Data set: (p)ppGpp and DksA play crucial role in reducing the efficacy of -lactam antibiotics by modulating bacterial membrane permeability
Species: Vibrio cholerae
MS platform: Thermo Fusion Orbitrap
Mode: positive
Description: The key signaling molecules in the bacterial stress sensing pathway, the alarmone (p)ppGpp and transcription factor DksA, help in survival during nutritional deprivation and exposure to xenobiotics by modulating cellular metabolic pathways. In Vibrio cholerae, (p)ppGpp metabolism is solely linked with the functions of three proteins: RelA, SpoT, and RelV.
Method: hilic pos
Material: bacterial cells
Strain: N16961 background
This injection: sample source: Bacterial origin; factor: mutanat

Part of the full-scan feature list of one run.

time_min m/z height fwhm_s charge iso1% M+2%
5.55 293.233 5.3e3 7 - - -
5.58 215.139 7.7e4 21 1 13 -
5.58 165.055 6.1e4 11 1 11 -
5.58 268.166 4.9e4 9 - - -
5.58 199.108 4.1e4 11 - - -
5.58 257.993 1.4e4 11 - - -
5.58 123.044 1.1e4 11 - - -
5.58 147.044 9.2e3 9 - - -
5.58 296.030 7.4e3 7 - - -
5.58 144.150 6.0e3 32 - - -
5.58 270.885 4.9e3 21 - - -
5.61 396.902 2.1e4 11 - - -
5.61 384.153 1.8e4 9 - - -
5.61 205.118 1.7e4 9 - - -
5.61 146.165 1.7e4 32 - - -
5.61 153.102 1.6e4 9 - - -
5.61 297.181 8.5e3 12 - - -
5.61 176.008 8.4e3 11 - - -
5.61 333.177 7.0e3 11 - - -
5.61 226.821 6.0e3 21 - - -
5.64 546.917 7.3e4 11 - - -
5.64 606.938 7.2e4 9 - - -
5.64 322.970 7.0e4 11 - - -
5.64 564.927 6.7e4 11 - - -
5.64 99.092 6.6e4 9 - - -
5.64 329.164 5.8e4 11 1 15 -
5.64 570.917 5.3e4 9 - - -
5.64 559.949 5.1e4 11 - - -
5.64 583.949 4.9e4 11 - - -
5.64 134.118 4.6e4 9 - - -
5.64 306.996 4.4e4 9 - - -
5.64 588.928 4.2e4 9 - - -
5.64 70.065 4.0e4 12 - - -
5.64 269.040 3.6e4 9 - - -
5.64 584.933 3.5e4 9 1 27 -
5.64 602.944 3.4e4 11 - - -
5.64 380.928 2.4e4 9 - - -
5.64 191.982 2.2e4 11 - - -
5.64 566.922 2.0e4 7 - - -
5.64 626.944 1.8e4 12 - - -
5.64 398.900 1.5e4 9 - - -
5.64 456.858 1.4e4 7 - - -
5.64 158.118 1.4e4 7 - - -
5.64 470.835 1.3e4 9 - - -
5.64 324.968 1.3e4 7 - - -
5.64 340.260 1.2e4 16 - - -
5.64 454.861 1.2e4 9 - - -
5.64 227.223 1.2e4 34 - - -
5.64 98.984 1.1e4 7 - - -
5.64 503.312 9.6e3 18 - - -
5.64 173.021 9.5e3 7 - - -
5.64 382.926 8.5e3 7 - - -
5.64 222.149 8.5e3 9 - - -
5.64 220.154 8.3e3 12 - - -
5.64 343.198 7.6e3 39 - - -
5.64 162.112 7.2e3 11 - - -
5.64 127.098 6.8e3 34 - - -
5.67 345.269 2.7e4 43 - - -
5.67 180.978 2.2e4 37 - - -
5.67 235.154 2.0e4 285 - - -
5.67 272.739 1.7e4 7 - - -
5.67 188.176 1.5e4 43 - - -
5.67 142.035 1.4e4 48 - - -
5.67 312.902 1.3e4 46 - - -
5.67 472.832 1.1e4 9 - - -
5.67 227.175 1.0e4 11 - - -
5.67 199.039 9.6e3 53 - - -
5.67 518.282 9.2e3 9 - - -
5.67 287.222 7.2e3 112 - - -
5.67 278.952 6.5e3 27 - - -
5.67 452.322 5.1e3 43 - - -
5.70 203.139 3.5e4 11 - - -
5.70 534.277 3.4e4 16 1 27 -
5.70 174.149 2.6e4 11 - - -
5.70 244.181 2.5e4 7 - - -
5.70 204.159 1.7e4 11 - - -
5.70 158.092 1.6e4 7 - - -
5.70 271.131 1.3e4 76 - - -
5.70 453.344 1.3e4 12 - - -
5.70 127.063 1.2e4 43 - - -
5.70 384.359 9.5e3 7 - - -
5.70 184.045 8.0e3 39 - - -
5.70 572.233 7.5e3 12 - - -
5.70 388.921 7.2e3 36 - - -
5.70 272.161 6.2e3 14 - - -
5.70 183.061 6.2e3 46 - - -
5.70 372.658 5.2e3 11 - - -
5.70 186.149 4.9e3 7 - - -
5.70 116.986 4.9e3 12 - - -
5.70 309.246 4.8e3 18 - - -
5.73 253.202 6.7e4 9 1 16 -
5.73 200.023 5.9e4 39 - - -
5.73 158.013 5.8e4 48 - - -
5.73 86.097 5.4e4 9 - - -
5.73 138.938 4.3e4 36 - - -
5.73 166.134 3.5e4 9 - - -
5.73 127.050 3.0e4 9 - - -
5.73 196.952 2.7e4 28 - - -
5.73 463.240 2.3e4 14 - - -
5.73 98.975 1.5e4 45 - - -
5.73 222.941 8.0e3 12 - - -
5.73 255.145 6.8e3 11 - - -
5.73 79.990 6.5e3 64 - - -
5.73 171.113 5.8e3 18 - - -
5.73 143.995 5.6e3 28 - - -
5.73 112.979 5.4e3 48 - - -
5.73 356.193 5.4e3 7 - - -
5.76 165.051 4.9e4 50 1 8 -
5.76 251.967 4.2e4 9 - - -
5.76 294.930 2.1e4 30 - - -
5.76 469.339 1.8e4 7 - - -
5.76 296.928 1.1e4 48 - - -
5.76 145.097 9.6e3 18 - - -
5.76 175.108 9.3e3 12 - - -
5.76 614.814 8.3e3 9 - - -
5.76 566.428 8.2e3 11 - - -
5.76 316.920 8.2e3 25 - - -
5.76 234.170 7.1e3 7 - - -
5.76 421.814 6.7e3 11 - - -
5.76 357.240 6.1e3 52 - - -
5.76 396.802 5.7e3 12 - - -
5.76 300.946 5.5e3 12 - - -
5.76 314.900 5.2e3 45 - - -
5.76 284.160 5.2e3 7 - - -
5.76 141.066 5.1e3 14 - - -
5.76 243.170 4.6e3 11 - - -
5.76 300.753 4.6e3 12 - - -
5.79 215.223 7.3e4 28 1 11 -
5.79 234.917 6.1e4 27 - - -
5.79 120.102 4.5e4 7 - - -
5.79 314.988 2.5e4 28 - - -
5.79 235.993 2.1e4 7 - - -
5.79 122.925 1.8e4 57 - - -
5.79 289.923 1.4e4 7 - - -
5.79 236.915 1.4e4 23 - - -
5.79 582.423 1.1e4 7 - - -
5.79 188.128 9.2e3 14 - - -
5.79 347.882 9.0e3 11 - - -
5.79 445.120 8.0e3 67 - - -
5.79 302.255 7.0e3 21 - - -
5.79 101.107 6.6e3 36 - - -
5.79 100.076 5.7e3 138 - - -
5.79 242.795 5.4e3 20 - - -
5.79 128.071 5.2e3 11 - - -
5.79 170.129 4.9e3 50 - - -
5.82 94.930 2.8e4 27 - - -
5.82 263.070 2.5e4 7 - - -
5.82 132.150 2.3e4 27 - - -
5.82 85.101 1.5e4 127 - - -
5.82 84.081 1.2e4 67 - - -
5.82 299.014 1.2e4 34 - - -
5.82 124.024 1.1e4 46 - - -
5.82 196.004 1.0e4 14 - - -
5.82 141.005 1.0e4 46 - - -
5.82 373.281 1.0e4 9 - - -
5.82 314.217 8.5e3 78 - - -
5.82 175.985 7.9e3 12 - - -
5.82 230.150 7.5e3 7 - - -
5.82 222.112 7.4e3 55 - - -
5.82 427.378 6.5e3 16 - - -
5.82 332.894 5.9e3 21 - - -
5.82 528.303 5.0e3 18 - - -
5.82 132.066 4.8e3 11 - - -
5.82 96.928 4.7e3 14 - - -
5.85 199.001 5.3e4 12 - - -
5.85 209.128 4.9e4 11 - - -
5.85 362.192 2.6e4 11 - - -
5.85 200.997 2.1e4 18 - - -
5.85 429.234 1.8e4 14 - - -
5.85 236.149 1.5e4 18 - - -
5.85 185.128 1.5e4 7 - - -
5.85 154.977 1.3e4 37 - - -
5.85 433.229 1.1e4 16 - - -
5.85 243.134 9.7e3 18 - - -
5.85 403.219 8.4e3 18 - - -
5.85 157.975 7.9e3 14 - - -
5.85 130.086 7.3e3 36 - - -
5.85 137.944 6.5e3 36 - - -
5.85 310.905 6.4e3 9 - - -
5.85 372.947 6.0e3 39 - - -
5.85 133.086 4.7e3 21 - - -
5.88 176.875 3.8e4 23 - - -
5.88 130.098 2.9e4 14 - - -
5.88 469.277 2.5e4 30 1 29 -
5.88 160.901 2.4e4 23 - - -
5.88 332.182 2.0e4 14 - - -
5.88 260.186 9.2e3 7 - - -
5.88 308.853 8.5e3 7 - - -
5.88 213.207 8.5e3 36 - - -
5.88 490.251 8.4e3 16 - - -
5.88 71.086 8.1e3 87 - - -
5.88 178.873 8.0e3 21 - - -
5.88 319.030 7.1e3 7 - - -
5.88 129.139 6.3e3 20 - - -
5.88 386.133 5.6e3 9 - - -
5.91 348.177 2.7e4 12 - - -
5.91 259.092 2.6e4 9 - - -
5.91 824.120 2.4e4 5 - - -
5.91 275.160 2.1e4 12 - - -
5.91 207.098 2.0e4 9 - - -
5.91 223.119 1.4e4 14 - - -
5.91 127.123 1.3e4 11 - - -
5.91 248.124 1.1e4 18 - - -
5.91 405.198 1.0e4 11 - - -
5.91 303.166 8.5e3 20 - - -
5.91 419.214 8.1e3 11 - - -
5.91 224.128 8.1e3 9 - - -
5.91 279.101 7.9e3 12 - - -
5.91 380.788 7.7e3 11 - - -
5.91 253.965 7.0e3 11 - - -
5.91 212.139 6.9e3 9 - - -
5.91 111.055 6.6e3 18 - - -
5.91 373.208 6.4e3 9 - - -
5.91 284.873 6.1e3 7 - - -
5.91 382.785 5.5e3 11 - - -
5.91 112.087 5.0e3 7 - - -
5.91 882.190 4.9e3 7 - - -
5.94 161.092 7.2e4 9 - - -
5.94 810.133 5.7e4 7 1 26 -
5.94 352.271 5.7e4 9 - - -
5.94 139.098 4.2e4 7 - - -
5.94 210.941 3.6e4 11 - - -
5.94 376.102 3.6e4 23 - - -
5.94 318.166 2.6e4 21 - - -
5.94 248.896 2.5e4 9 - - -
5.94 85.076 1.9e4 12 - - -
5.94 751.376 1.8e4 7 2 90 -
5.94 274.176 1.5e4 7 - - -
5.94 299.100 1.5e4 14 - - -
5.94 191.103 1.4e4 12 - - -
5.94 407.089 1.2e4 9 - - -
5.94 245.150 1.2e4 9 - - -
5.94 236.186 1.2e4 14 - - -
5.94 389.203 1.0e4 12 - - -
5.94 322.829 1.0e4 11 - - -
5.94 218.114 9.9e3 9 - - -
5.94 494.272 9.8e3 11 - - -
5.94 250.165 9.1e3 7 - - -
5.94 324.827 9.0e3 7 - - -
5.94 392.968 8.5e3 7 - - -
5.94 476.235 7.7e3 9 - - -
5.94 415.219 7.1e3 14 - - -
5.94 240.171 6.8e3 16 - - -
5.94 203.103 5.4e3 9 - - -
5.97 768.123 7.0e4 9 - - -
5.97 307.044 5.5e4 9 - - -
5.97 334.161 5.1e4 7 - - -
5.97 194.967 4.4e4 5 - - -
5.97 259.165 4.3e4 11 - - -
5.97 120.966 4.3e4 30 - - -
5.97 96.922 4.1e4 5 - - -
5.97 355.011 3.8e4 12 - - -
5.97 297.240 3.2e4 5 - - -
5.97 143.082 2.6e4 9 - - -
5.97 344.091 2.5e4 11 - - -
5.97 357.008 2.2e4 11 - - -
5.97 434.313 2.2e4 16 - - -
5.97 359.007 1.6e4 9 - - -
5.97 358.197 1.4e4 18 - - -
5.97 283.224 1.4e4 39 - - -
5.97 198.160 1.3e4 7 - - -
5.97 945.500 1.1e4 7 - - -
5.97 394.965 8.3e3 7 - - -
5.97 178.035 6.5e3 193 - - -
5.97 208.133 6.0e3 14 - - -
6.00 397.306 7.1e4 11 1 23 -
6.00 718.066 5.4e4 7 - - -
6.00 276.108 4.7e4 9 - - -
6.00 923.712 3.0e4 9 - - -
6.00 923.461 2.4e4 12 2 73 -
6.00 375.187 2.1e4 14 - - -
6.00 193.082 2.1e4 9 - - -
6.00 401.061 1.8e4 7 - - -
6.00 771.400 1.7e4 7 - - -
6.00 423.235 1.5e4 9 - - -
6.00 361.172 1.4e4 14 - - -
6.00 923.211 1.3e4 9 1 60 -
6.00 473.254 1.2e4 7 - - -
6.00 807.420 1.0e4 7 - - -
6.00 675.831 9.5e3 7 - - -
6.00 446.225 9.2e3 7 - - -
6.00 417.198 9.0e3 7 - - -
6.00 208.118 6.2e3 7 - - -
6.00 280.162 5.4e3 53 - - -
6.03 371.025 5.5e4 7 - - -
6.03 827.163 5.5e4 5 - - -
6.03 684.001 5.2e4 5 - - -
6.03 582.061 4.0e4 7 - - -
6.03 635.991 4.0e4 7 - - -
6.03 355.052 3.3e4 5 - - -
6.03 480.114 3.0e4 7 - - -
6.03 220.082 2.7e4 12 - - -
6.03 380.112 2.6e4 9 - - -
6.03 489.230 1.9e4 9 - - -
6.03 386.186 1.8e4 5 - - -
6.03 461.224 1.6e4 7 - - -
6.03 765.381 1.2e4 7 - - -
6.03 495.068 1.1e4 12 - - -
6.03 556.025 8.2e3 11 - - -
6.03 267.134 7.8e3 9 - - -
6.03 356.122 6.8e3 19 - - -
6.06 189.123 7.5e4 11 - - -
6.06 359.265 6.8e4 9 - - -
6.06 625.115 4.6e4 9 - - -
6.06 375.115 3.8e4 9 - - -
6.06 333.061 2.7e4 9 - - -
6.06 381.166 2.5e4 7 - - -
6.06 346.047 2.4e4 7 - - -
6.06 545.236 2.1e4 7 - - -
6.06 192.159 1.9e4 7 - - -
6.06 274.140 1.7e4 16 - - -
6.06 681.892 1.7e4 9 2 67 -
6.06 275.125 9.8e3 18 - - -
6.06 172.097 7.9e3 14 - - -
6.06 199.108 7.2e3 21 - - -
6.09 457.112 7.5e4 11 1 16 -
6.09 174.886 6.8e4 7 - - -
6.09 200.176 6.7e4 9 - - -
6.09 310.810 4.7e4 5 - - -
6.09 131.034 4.6e4 11 - - -
6.09 148.541 3.7e4 9 - - -
6.09 147.583 3.5e4 9 - - -
6.09 691.102 3.1e4 7 - - -
6.09 344.182 2.9e4 11 - - -
6.09 287.064 2.6e4 11 - - -
6.09 158.912 2.0e4 7 - - -
6.09 343.922 1.7e4 7 - - -
6.09 384.188 1.6e4 11 - - -
6.09 134.081 1.6e4 7 - - -
6.09 168.102 1.6e4 9 - - -
6.09 346.161 1.5e4 11 - - -
6.09 131.047 1.5e4 7 - - -
6.09 176.885 1.3e4 7 - - -
6.09 195.113 1.3e4 14 - - -
6.09 227.103 1.1e4 7 - - -
6.09 433.193 1.0e4 7 - - -
6.09 376.171 9.9e3 9 - - -
6.09 441.209 9.9e3 7 - - -
6.09 190.107 7.2e3 18 - - -
6.12 187.108 5.8e4 9 - - -
6.12 284.134 5.7e4 9 - - -
6.12 714.857 5.3e4 7 - - -
6.12 231.097 5.2e4 7 - - -
6.12 339.239 4.8e4 9 - - -
6.12 157.061 4.0e4 21 - - -
6.12 148.084 2.7e4 7 - - -
6.12 258.145 2.4e4 11 - - -
6.12 405.010 2.4e4 11 - - -
6.12 240.098 2.1e4 7 - - -
6.12 146.081 1.6e4 9 - - -
6.12 85.029 1.4e4 11 - - -
6.12 283.213 1.4e4 11 - - -
6.12 148.097 1.2e4 12 - - -
6.12 273.181 1.1e4 9 - - -
6.12 316.150 1.0e4 12 - - -
6.12 290.135 9.5e3 9 - - -
6.14 213.123 7.2e4 25 - - -
6.14 472.096 6.7e4 9 - - -
6.14 162.112 6.0e4 11 - - -
6.14 276.119 5.9e4 7 - - -
6.14 253.130 5.6e4 12 1 15 -
6.14 584.089 4.7e4 7 - - -
6.14 325.113 4.4e4 9 - - -
6.14 162.076 4.1e4 9 - - -
6.14 293.098 3.5e4 7 - - -
6.14 130.086 3.4e4 7 - - -
6.14 194.102 3.2e4 14 - - -
6.14 134.045 3.0e4 11 - - -
6.14 808.357 2.9e4 9 1 45 -
6.14 293.150 2.9e4 7 - - -
6.14 471.354 2.8e4 9 - - -
6.14 74.060 2.8e4 12 - - -
6.14 331.054 2.7e4 9 - - -
6.14 320.074 2.6e4 7 - - -
6.14 343.123 2.5e4 9 - - -
6.14 689.122 2.3e4 9 - - -
6.14 213.233 2.2e4 18 - - -
6.14 369.213 2.2e4 7 - - -
6.14 304.150 2.1e4 9 - - -
6.14 483.994 2.0e4 7 - - -
6.14 233.113 1.6e4 9 - - -
6.14 315.109 1.5e4 18 - - -
6.14 262.103 1.4e4 11 - - -
6.14 366.114 1.3e4 21 - - -
6.14 766.183 1.1e4 7 - - -
6.14 164.092 7.3e3 16 - - -
6.17 257.186 7.3e4 9 - - -
6.17 386.026 6.5e4 12 - - -
6.17 382.172 6.3e4 9 - - -
6.17 288.167 5.0e4 7 - - -
6.17 620.100 4.5e4 7 - - -
6.17 730.243 4.4e4 7 - - -
6.17 291.119 4.1e4 7 - - -
6.17 677.841 4.1e4 7 2 87 -
6.17 245.186 4.1e4 9 - - -
6.17 358.270 4.0e4 7 - - -
6.17 270.145 3.9e4 9 - - -
6.17 378.080 3.6e4 9 - - -
6.17 273.048 3.4e4 7 - - -
6.17 621.842 3.4e4 9 2 62 -
